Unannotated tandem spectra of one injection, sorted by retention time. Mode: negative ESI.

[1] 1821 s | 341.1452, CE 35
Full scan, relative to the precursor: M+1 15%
#mz;norm. int.
100.9459;3
112.8925;4
119.0406;5
130.8542;2
135.0308;8
143.0182;4
160.9617;7
178.9740;74
220.9403;1
237.1071;27
275.1838;1
281.1592;2
295.2146;100
297.0921;4
323.1271;6

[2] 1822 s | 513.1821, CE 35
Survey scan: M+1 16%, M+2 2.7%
#mz;norm. int.
171.0320;2
189.0803;22
231.1843;3
261.1412;6
291.1119;29
333.0663;2
341.1204;4
351.1421;100
395.2073;1
440.2228;2
467.1303;2
494.4066;1

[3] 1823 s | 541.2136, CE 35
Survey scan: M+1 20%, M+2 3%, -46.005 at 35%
#mz;norm. int.
199.0372;6
216.9544;5
241.1927;4
319.2779;3
341.1201;7
347.3181;3
361.2314;18
363.1770;4
364.1731;7
365.2770;3
379.2340;83
408.8088;7
436.9658;4
451.2700;3
469.4594;3
491.1422;2
495.1856;100
495.8595;2
497.3356;3
504.8839;5
523.3028;12
532.0170;4

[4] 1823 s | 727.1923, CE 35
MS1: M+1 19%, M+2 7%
#mz;norm. int.
303.0412;3
321.0134;3
345.0248;1
387.1281;7
405.0977;4
563.1389;2
581.0951;1
623.1353;14
667.2159;2
685.3093;1
709.1442;100

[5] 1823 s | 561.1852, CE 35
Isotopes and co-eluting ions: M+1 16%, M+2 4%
#mz;norm. int.
349.2116;2
351.2574;4
367.2338;11
463.1356;4
465.3234;1
481.2142;1
501.2895;1
507.2846;5
517.3856;2
525.2120;16
543.1583;100

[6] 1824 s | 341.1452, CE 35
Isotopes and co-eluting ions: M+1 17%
#mz;norm. int.
101.0772;1
112.8649;5
118.9492;4
131.0027;2
134.9971;5
143.0974;5
148.9908;1
160.9772;11
177.0750;2
178.9716;83
221.0557;2
237.1692;67
266.3116;1
274.9344;3
280.9381;4
295.2344;100
297.2227;2
323.2629;8
324.2781;1
325.1356;1

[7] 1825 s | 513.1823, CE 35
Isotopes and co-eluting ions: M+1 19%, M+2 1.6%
#mz;norm. int.
171.0625;2
189.0929;20
231.0784;4
261.0085;6
291.1412;26
333.1166;1
341.1766;3
351.1482;100
467.3412;3
495.0695;1

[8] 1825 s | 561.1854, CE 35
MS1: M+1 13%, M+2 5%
#mz;norm. int.
349.2128;2
351.2646;3
367.1638;11
445.2651;1
463.2217;4
501.1143;1
507.2459;7
515.1547;1
517.2057;1
525.2068;13
543.2114;100

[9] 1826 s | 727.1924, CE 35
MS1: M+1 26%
#mz;norm. int.
303.1419;4
321.0458;7
345.0742;2
386.9709;8
405.0630;5
551.2911;1
563.2032;2
580.9748;3
623.1356;11
667.0562;2
685.1526;2
709.1434;100

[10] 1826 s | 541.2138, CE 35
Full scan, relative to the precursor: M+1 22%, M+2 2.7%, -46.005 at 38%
#mz;norm. int.
199.0394;24
217.0544;7
243.1429;4
272.8199;3
299.0615;4
343.2078;6
361.1643;39
378.2644;5
379.2701;100
383.4168;4
420.3637;4
437.1974;3
449.5107;6
450.7567;3
453.0516;5
480.0901;3
494.1972;3
495.3044;28
497.0109;10
507.5284;3
509.7260;3
523.2413;15

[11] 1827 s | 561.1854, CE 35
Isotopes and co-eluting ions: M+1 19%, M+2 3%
#mz;norm. int.
349.1841;3
351.2163;3
367.2610;10
463.1563;3
481.0682;1
501.1127;1
507.2771;7
517.1223;1
525.2130;17
543.1812;100

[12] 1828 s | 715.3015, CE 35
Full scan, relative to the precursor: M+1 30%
#mz;norm. int.
351.2541;32
359.0812;15
373.2753;30
379.2204;16
395.1464;22
463.9236;15
469.1156;28
474.2844;22
489.2808;25
503.1570;18
503.9025;24
519.3873;15
523.2419;17
541.3954;30
543.3597;29
553.4030;20
602.8943;14
633.8320;28
655.1081;16
671.2982;46
684.4417;27
697.1183;100

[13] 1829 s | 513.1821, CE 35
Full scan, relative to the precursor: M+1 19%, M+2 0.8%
#mz;norm. int.
170.9746;1
188.9916;18
190.1490;9
231.0184;4
232.0308;3
261.0793;5
262.1966;5
291.1783;17
292.1304;26
334.2187;3
341.2155;2
342.1566;4
351.2644;66
352.2892;100
374.2341;1
396.1212;2
454.1340;1
468.1558;2
470.2823;3
496.0062;2

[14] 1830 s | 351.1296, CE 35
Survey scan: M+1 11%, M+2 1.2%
#mz;norm. int.
127.0359;7
129.0866;2
171.0766;16
189.0599;100
231.1508;14
260.9965;32
291.0813;92
304.9875;1
321.2455;2
333.1786;3

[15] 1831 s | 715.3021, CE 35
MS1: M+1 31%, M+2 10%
#mz;norm. int.
309.0742;99
351.2234;100
371.1404;27
372.9596;41
379.0691;60
390.3950;30
452.3776;48
489.0458;37
542.3176;28
553.2907;64
569.3322;46
586.3457;27
594.1995;75
607.0201;33
625.1533;35
668.9758;35
675.2386;59
685.4650;34
693.9232;35
694.8253;30
696.5067;46
697.4108;37

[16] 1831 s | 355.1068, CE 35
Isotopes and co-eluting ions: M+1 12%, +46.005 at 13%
#mz;norm. int.
105.0086;1
113.0783;3
119.0624;1
143.0799;3
158.9388;1
161.0293;15
174.9615;12
179.0518;1
193.0742;8
221.2667;2
233.1020;25
249.0590;62
265.2157;1
267.0473;100
309.1029;4
337.1691;23

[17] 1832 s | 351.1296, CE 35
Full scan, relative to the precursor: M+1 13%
#mz;norm. int.
127.1126;4
129.1193;1
171.1533;12
189.1265;100
213.0857;1
231.0923;12
261.1171;31
291.0818;87
305.2586;1
321.0830;2
333.1684;3

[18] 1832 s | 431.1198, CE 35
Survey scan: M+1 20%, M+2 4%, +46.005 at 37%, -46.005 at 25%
#mz;norm. int.
137.0116;100
150.9817;2
160.9926;2
179.1064;10
191.0735;2
269.0552;2
280.0713;1
281.1423;4
293.1357;12
299.0355;21
310.0955;1
311.1294;5
385.2320;9
387.1730;3
395.2077;3
411.9501;2
413.2587;2

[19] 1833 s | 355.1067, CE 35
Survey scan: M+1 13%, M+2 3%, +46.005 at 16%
#mz;norm. int.
105.0576;1
113.0722;5
130.9967;2
142.9525;1
161.0577;11
175.0473;6
179.0792;3
193.1700;5
233.1649;21
249.1758;33
267.1747;100
309.0935;2
337.1584;18

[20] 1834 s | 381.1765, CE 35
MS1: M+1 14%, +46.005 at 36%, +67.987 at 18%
#mz;norm. int.
116.9670;4
125.1144;5
187.1714;3
189.1338;5
193.1266;4
201.1097;3
219.0915;5
233.2546;8
241.1420;14
249.0073;38
251.0417;4
261.0418;7
266.9874;3
275.1782;3
283.2740;3
291.1842;4
335.2654;100
345.1888;11
347.2385;5
361.1292;5
363.1192;57
365.0313;7

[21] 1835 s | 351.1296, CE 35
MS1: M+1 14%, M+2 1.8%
#mz;norm. int.
113.0352;1
127.0521;5
129.0945;1
143.0642;1
171.0320;12
179.0978;1
189.0872;100
213.2436;2
231.0417;11
261.0026;38
291.1989;75
305.1714;1
309.2299;2
321.2838;2
333.0729;4

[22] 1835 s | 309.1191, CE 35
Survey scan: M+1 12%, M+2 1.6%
#mz;norm. int.
88.9790;4
100.8903;20
112.9761;22
118.9960;25
125.1177;2
129.0258;5
131.0627;6
143.0621;6
145.9857;3
147.0963;100
148.8445;2
161.0335;3
179.0651;3
181.0471;4
189.1349;7
217.2036;1
263.0558;2
291.1072;6

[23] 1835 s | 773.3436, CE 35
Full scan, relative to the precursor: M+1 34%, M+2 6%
#mz;norm. int.
279.1454;9
309.2405;100
314.9736;7
341.2177;35
373.0715;6
407.8907;5
409.1536;4
425.3995;7
427.2393;8
431.2520;88
494.3917;5
583.5805;6
597.1367;4
610.4816;5
611.2017;9
639.0579;9
649.4982;4
683.1118;9
687.4102;16
727.2311;9
729.3220;39
755.2872;35

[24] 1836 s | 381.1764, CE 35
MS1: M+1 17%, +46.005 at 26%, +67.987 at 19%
#mz;norm. int.
113.0077;6
122.9251;5
130.9690;7
133.0824;5
141.1434;5
143.0668;5
178.8596;4
201.1540;4
219.2077;31
221.1054;3
233.1949;7
240.9617;7
249.0320;38
251.1568;11
261.1075;8
267.3212;10
335.1960;100
345.1642;28
347.0732;18
348.9648;10
363.2422;81
365.2174;13

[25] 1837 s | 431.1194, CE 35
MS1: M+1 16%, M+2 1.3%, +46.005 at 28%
#mz;norm. int.
136.9812;100
161.0916;1
179.0876;9
191.1280;4
268.3094;1
269.1479;2
281.1826;4
293.1383;8
299.1225;25
311.1701;6
385.0934;19

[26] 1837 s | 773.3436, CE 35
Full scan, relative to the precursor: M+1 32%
#mz;norm. int.
309.2505;34
341.2483;25
391.0737;2
409.2489;4
427.2583;2
431.2568;100
472.9517;1
519.2366;4
551.3023;3
569.3384;5
585.2873;2
585.9901;3
611.5430;4
623.1310;1
677.5231;1
681.0845;2
683.0129;1
713.5885;2
728.8238;4
729.4732;1
753.5419;1
755.0895;7

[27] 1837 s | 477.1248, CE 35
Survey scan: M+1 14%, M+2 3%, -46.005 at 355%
#mz;norm. int.
151.9164;17
172.9706;22
219.1115;13
285.1761;29
297.1301;34
313.1757;21
314.3821;15
323.1472;43
327.3446;30
345.2022;19
387.3533;27
394.1478;13
395.0299;15
405.2720;12
415.4406;20
419.3368;21
428.9619;22
431.3297;100
432.2509;43
433.2693;53
441.1465;64
459.1652;67

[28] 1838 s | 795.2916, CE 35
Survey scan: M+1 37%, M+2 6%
#mz;norm. int.
283.1120;2
363.2391;4
366.7246;1
431.2502;100
447.1218;2
453.4309;1
463.3371;2
485.1083;3
486.1511;3
492.1971;2
512.2065;2
535.2886;2
545.4210;3
613.0563;2
697.1959;1
706.9737;1
746.1089;1
749.3209;4
751.1964;3
776.3051;3

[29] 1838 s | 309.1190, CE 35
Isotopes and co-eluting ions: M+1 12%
#mz;norm. int.
89.0248;5
100.9797;23
113.0271;38
114.9237;2
118.9568;52
125.0833;2
129.0344;5
131.0017;9
142.9612;18
146.9626;100
148.8235;5
160.9751;6
178.8337;11
181.0800;8
189.0967;2
217.1240;4
237.1421;4
262.9422;3
265.1411;2
281.1552;1
291.1036;6

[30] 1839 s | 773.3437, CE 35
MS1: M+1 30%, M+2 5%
#mz;norm. int.
299.2350;2
309.1829;41
321.0757;2
341.0618;28
399.9189;2
408.0334;3
427.1962;2
431.2175;100
531.5394;4
571.2397;3
575.5240;2
579.2691;3
599.2095;2
607.2562;2
610.3918;2
623.4220;2
631.5340;4
652.9644;2
683.4940;4
684.2783;2
729.1761;10
737.2359;2

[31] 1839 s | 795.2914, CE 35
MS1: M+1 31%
#mz;norm. int.
288.1669;2
321.2355;2
363.2779;2
398.1309;1
426.3150;1
427.9160;1
430.3895;5
431.2173;100
453.0435;2
485.2059;12
526.2343;3
629.0574;4
657.1731;1
705.3506;1
751.1081;3
765.2132;1
777.2966;7

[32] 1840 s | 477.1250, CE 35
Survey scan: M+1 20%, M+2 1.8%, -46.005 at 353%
#mz;norm. int.
168.9193;23
227.0806;22
274.8797;16
293.1021;13
298.9644;19
303.1287;16
315.2710;48
319.1858;20
334.8798;14
345.0189;16
356.2393;26
357.2573;31
387.2273;45
388.0031;20
397.4065;14
415.2746;15
431.2482;100
432.3965;23
433.2724;59
441.3459;38
458.2554;33
459.4163;35

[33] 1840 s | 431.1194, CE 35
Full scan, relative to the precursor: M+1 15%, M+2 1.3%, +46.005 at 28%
#mz;norm. int.
136.9647;100
138.1048;23
160.9245;1
179.0050;10
180.0489;4
191.0622;4
191.9939;1
268.9793;2
281.2152;2
282.0582;2
293.1854;5
294.2457;3
299.0601;21
300.1641;12
311.1441;3
312.0921;3
388.2440;2

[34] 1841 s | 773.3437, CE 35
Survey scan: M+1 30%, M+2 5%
#mz;norm. int.
238.1622;13
294.9579;10
309.2929;23
310.0779;32
339.8654;10
340.9384;8
342.0636;14
409.9411;25
431.2424;61
432.2438;100
495.1105;21
509.5430;10
544.7610;25
578.3741;8
606.1059;14
631.7120;9
683.8906;7
688.3130;22
718.2107;8
730.3715;22
738.4419;27
755.9800;26

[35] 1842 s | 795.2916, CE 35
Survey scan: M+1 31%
#mz;norm. int.
318.9142;2
362.1237;4
363.2290;2
398.2833;1
429.1854;1
430.4240;6
431.2301;100
453.3134;3
484.4161;4
485.1167;15
503.0426;1
522.2943;1
544.9206;2
545.5354;1
751.2505;1
777.2485;3

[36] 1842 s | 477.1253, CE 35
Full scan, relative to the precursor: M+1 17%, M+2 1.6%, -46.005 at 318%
#mz;norm. int.
219.0267;13
240.9345;18
245.2264;14
298.9689;11
307.2656;12
315.2046;37
330.1455;15
335.0652;17
357.2174;10
361.9773;14
385.1559;20
387.2572;66
389.1667;32
390.1395;39
404.9525;11
409.3605;18
431.2843;96
432.1945;12
433.3122;51
441.3025;53
443.3405;40
459.1737;100

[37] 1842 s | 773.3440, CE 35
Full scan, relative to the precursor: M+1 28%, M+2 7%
#mz;norm. int.
309.1746;21
310.0255;8
341.1079;39
342.2407;6
410.3807;5
428.1503;11
431.1584;100
432.1996;67
469.4246;8
494.5278;4
497.0662;6
503.1813;5
584.1249;12
610.2236;11
611.2690;6
638.1680;9
654.1196;6
684.1179;16
685.2264;7
722.5146;11
730.5186;8
756.1713;32

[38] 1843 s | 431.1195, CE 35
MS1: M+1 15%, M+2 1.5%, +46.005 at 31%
#mz;norm. int.
136.9473;100
138.0277;14
143.0289;1
151.0113;1
161.0815;1
178.9875;11
180.0758;1
191.1180;5
268.9420;1
281.1974;2
293.1009;6
294.0540;1
299.0450;20
300.0459;6
311.0481;5
312.1336;1
387.1904;2
388.0464;1

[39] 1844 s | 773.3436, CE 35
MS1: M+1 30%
#mz;norm. int.
309.3247;9
336.2543;15
341.1607;18
342.3048;28
345.2401;23
407.7642;22
409.2198;61
410.2478;39
418.4968;40
428.3741;13
431.2491;100
432.2209;98
444.0974;14
454.3409;21
612.0059;13
624.2349;54
632.2938;28
651.5850;61
668.5314;17
724.1321;22
730.3154;17
756.1244;23

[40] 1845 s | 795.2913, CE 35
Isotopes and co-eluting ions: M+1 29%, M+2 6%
#mz;norm. int.
300.1074;16
336.2297;24
395.1218;24
431.2660;54
432.2466;96
469.7819;16
485.1343;22
485.9980;100
530.2548;28
547.2935;31
574.2748;17
610.1124;18
688.0012;23
749.6153;12
752.1828;42
753.4241;21
760.3779;27
778.5423;12

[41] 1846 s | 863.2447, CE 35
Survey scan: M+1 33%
#mz;norm. int.
431.1257;100

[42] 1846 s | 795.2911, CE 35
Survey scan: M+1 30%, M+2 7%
#mz;norm. int.
303.3419;100
306.0894;25
362.6834;35
413.8585;22
432.0370;23
448.4238;30
483.4196;52
486.1412;84
486.8244;34
506.0754;22
546.2430;58
578.4701;35
634.7769;23
636.3122;31
676.1997;23
706.3016;22
722.1851;23
736.4398;25
754.3373;64
768.2674;48
778.4147;84
779.6072;23

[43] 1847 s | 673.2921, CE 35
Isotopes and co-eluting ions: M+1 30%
#mz;norm. int.
241.1143;1
307.0533;1
309.1621;100
431.3864;2
453.0712;5
454.2193;4
486.2005;1
544.2340;2
581.0750;1
583.0563;1
589.2679;1
627.1445;2
637.4171;1
654.3688;4
655.2966;1

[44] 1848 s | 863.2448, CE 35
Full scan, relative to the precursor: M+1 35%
#mz;norm. int.
431.2212;100

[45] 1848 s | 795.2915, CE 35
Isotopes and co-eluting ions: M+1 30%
#mz;norm. int.
345.2380;11
363.3931;63
431.1078;100
432.1691;13
455.2728;55
475.0214;24
481.9775;36
484.2053;14
485.1912;21
485.9234;43
515.0356;13
533.2230;19
575.3055;30
577.9676;16
580.8625;50
620.2842;12
667.2892;32
674.9973;16
722.5827;10
764.5024;13
776.1772;23
777.9508;30

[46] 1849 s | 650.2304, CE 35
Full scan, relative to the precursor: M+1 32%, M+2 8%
#mz;norm. int.
218.0735;15
431.1940;100

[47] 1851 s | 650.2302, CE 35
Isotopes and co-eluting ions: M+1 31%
#mz;norm. int.
218.0343;16
431.0805;100

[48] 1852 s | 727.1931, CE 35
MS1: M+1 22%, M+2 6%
#mz;norm. int.
303.0230;5
321.1609;6
345.0125;1
386.9708;5
404.9058;4
521.1521;1
563.2319;2
581.0727;1
623.1876;13
667.1487;1
685.2254;2
709.1259;100

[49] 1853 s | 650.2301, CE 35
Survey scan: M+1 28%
#mz;norm. int.
218.0913;15
431.1215;100

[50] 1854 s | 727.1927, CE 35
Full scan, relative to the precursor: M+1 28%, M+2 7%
#mz;norm. int.
303.1601;4
321.0833;5
387.0667;7
405.0295;6
563.1199;1
580.9145;1
623.1954;13
667.0975;1
685.2131;2
709.1126;100

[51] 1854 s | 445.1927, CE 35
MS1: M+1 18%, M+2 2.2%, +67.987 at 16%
#mz;norm. int.
399.1588;100
401.1239;7
427.0478;2

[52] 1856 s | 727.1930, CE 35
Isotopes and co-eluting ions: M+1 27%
#mz;norm. int.
303.1287;4
321.1248;5
345.1566;1
387.1230;7
405.1403;6
563.1149;1
581.0364;2
623.2150;12
667.1489;1
685.1851;2
709.1149;100

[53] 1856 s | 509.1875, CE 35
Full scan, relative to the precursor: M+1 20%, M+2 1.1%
#mz;norm. int.
149.0650;2
160.9201;3
191.1330;3
220.8396;6
251.0382;3
275.2150;1
287.2879;2
293.1346;10
311.0189;100
337.2576;1
355.0324;1
381.1322;1
462.4255;6
463.2251;18
491.2361;1

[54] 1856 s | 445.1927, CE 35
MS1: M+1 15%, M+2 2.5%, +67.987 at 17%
#mz;norm. int.
399.2753;100
401.0659;7

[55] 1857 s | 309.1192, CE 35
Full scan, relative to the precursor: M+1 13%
#mz;norm. int.
89.0135;19
94.9381;3
100.9703;71
102.9647;2
112.9299;100
115.0384;3
117.0225;2
118.9202;98
124.9379;5
129.0342;6
130.8644;21
143.0861;57
147.0362;42
148.9063;12
161.0492;20
178.9303;36
181.1363;8
237.2329;4
263.0984;7
265.1946;3
281.3114;5
291.3332;4

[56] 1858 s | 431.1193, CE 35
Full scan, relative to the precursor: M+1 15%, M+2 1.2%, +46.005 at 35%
#mz;norm. int.
136.9236;100
143.0411;1
151.0398;1
161.0199;2
178.9609;10
191.0304;4
269.0424;1
281.1683;4
293.1358;5
299.1211;21
311.1411;3
387.2743;2

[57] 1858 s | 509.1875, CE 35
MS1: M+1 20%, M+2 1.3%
#mz;norm. int.
149.1104;2
161.0165;2
191.1154;3
250.8793;3
275.0024;2
293.1372;10
311.0437;100
325.2815;1
353.2115;1
355.2722;1
377.0961;1
425.2814;1
439.1793;1
449.2676;1
461.8824;4
462.9686;25
465.4327;1

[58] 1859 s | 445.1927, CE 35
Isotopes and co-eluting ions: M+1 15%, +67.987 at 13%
#mz;norm. int.
283.0677;1
381.1465;1
383.0278;1
399.2571;100
401.1760;11
427.1552;2

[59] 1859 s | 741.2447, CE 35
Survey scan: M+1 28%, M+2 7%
#mz;norm. int.
309.2097;100
431.1505;11
619.0729;1
696.2716;4

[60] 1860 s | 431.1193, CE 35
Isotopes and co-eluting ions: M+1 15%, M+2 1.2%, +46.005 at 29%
#mz;norm. int.
137.0637;100
143.0484;2
151.0982;1
160.9915;2
179.0627;11
191.1673;2
269.0085;2
281.0800;3
293.1185;6
299.0563;20
311.1546;6
387.2624;2

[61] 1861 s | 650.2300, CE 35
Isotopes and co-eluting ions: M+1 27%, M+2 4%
#mz;norm. int.
218.1411;13
219.1830;14
431.2921;64
432.2602;100
489.2877;3
505.5143;1
553.1555;1
556.2749;1
633.2360;3

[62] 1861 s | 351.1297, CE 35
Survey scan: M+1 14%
#mz;norm. int.
127.1556;4
151.8278;1
171.1373;6
181.1602;1
189.1077;100
231.0799;11
261.0743;35
262.8844;1
291.1598;60
321.2168;4
333.1045;4

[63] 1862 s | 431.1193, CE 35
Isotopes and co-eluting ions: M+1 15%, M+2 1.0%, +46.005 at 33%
#mz;norm. int.
137.0063;100
143.0065;1
151.0732;1
160.9711;2
179.0662;12
191.0905;4
269.0186;2
281.1697;3
293.1619;7
299.0490;25
311.0551;5
387.2512;3

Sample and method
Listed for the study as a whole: Petroselinum crispum, blank sample
Acquired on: LTQ-FT (Thermo Fisher Scientific)
Run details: organism: Petroselinum crispum; treatment: greenhouse grown; tissue: shoot; cultivar: Paramount
Dataset: LC-MS analysis of parsley
